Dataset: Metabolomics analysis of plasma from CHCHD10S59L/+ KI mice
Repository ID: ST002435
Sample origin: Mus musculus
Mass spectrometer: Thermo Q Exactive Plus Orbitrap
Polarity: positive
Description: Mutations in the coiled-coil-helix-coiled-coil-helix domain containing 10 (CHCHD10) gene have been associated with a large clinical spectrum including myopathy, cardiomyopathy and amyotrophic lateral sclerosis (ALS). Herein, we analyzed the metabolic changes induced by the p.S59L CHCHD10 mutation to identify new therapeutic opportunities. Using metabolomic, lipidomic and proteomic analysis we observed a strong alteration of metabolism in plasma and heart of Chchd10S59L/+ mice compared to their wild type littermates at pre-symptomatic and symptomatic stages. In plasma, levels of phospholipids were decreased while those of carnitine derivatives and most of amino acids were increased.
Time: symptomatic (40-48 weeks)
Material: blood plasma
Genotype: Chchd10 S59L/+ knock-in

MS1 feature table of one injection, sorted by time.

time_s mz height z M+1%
557 114.092 5.3e5 - -
557 580.435 1.7e6 1 33
557 204.044 4.0e5 - -
558 175.072 2.0e6 1 9
558 624.426 5.0e5 1 40
559 344.230 2.6e6 1 18
559 434.303 2.1e6 1 24
559 311.125 2.0e6 1 14
559 527.851 5.5e5 - -
559 171.077 4.6e5 - -
560 548.373 8.3e5 1 33
560 504.835 4.3e5 1 33
560 166.087 9.4e5 1 9
561 173.021 7.5e5 - -
561 506.362 4.7e5 1 32
561 168.066 1.0e6 1 11
562 184.074 2.7e6 1 6
562 98.985 1.6e6 - -
562 125.000 4.5e5 - -
562 562.329 6.4e5 1 33
562 398.139 9.9e5 1 24
562 330.203 5.5e5 1 14
563 578.420 1.4e6 1 34
563 608.394 9.0e5 1 34
563 76.040 2.5e6 - -
563 72.082 7.3e5 - -
563 666.400 5.6e5 1 47
563 566.420 4.2e5 - -
563 652.384 9.2e5 1 38
563 176.129 8.1e5 1 10
563 639.280 5.6e5 - -
564 203.103 1.0e6 - -
564 618.379 5.9e5 - -
564 162.113 4.3e5 - -
565 152.071 7.8e5 1 10
565 302.172 6.3e5 1 18
565 560.313 4.9e5 1 23
565 638.276 1.8e6 - -
565 497.160 7.7e5 1 28
566 542.326 8.8e5 1 35
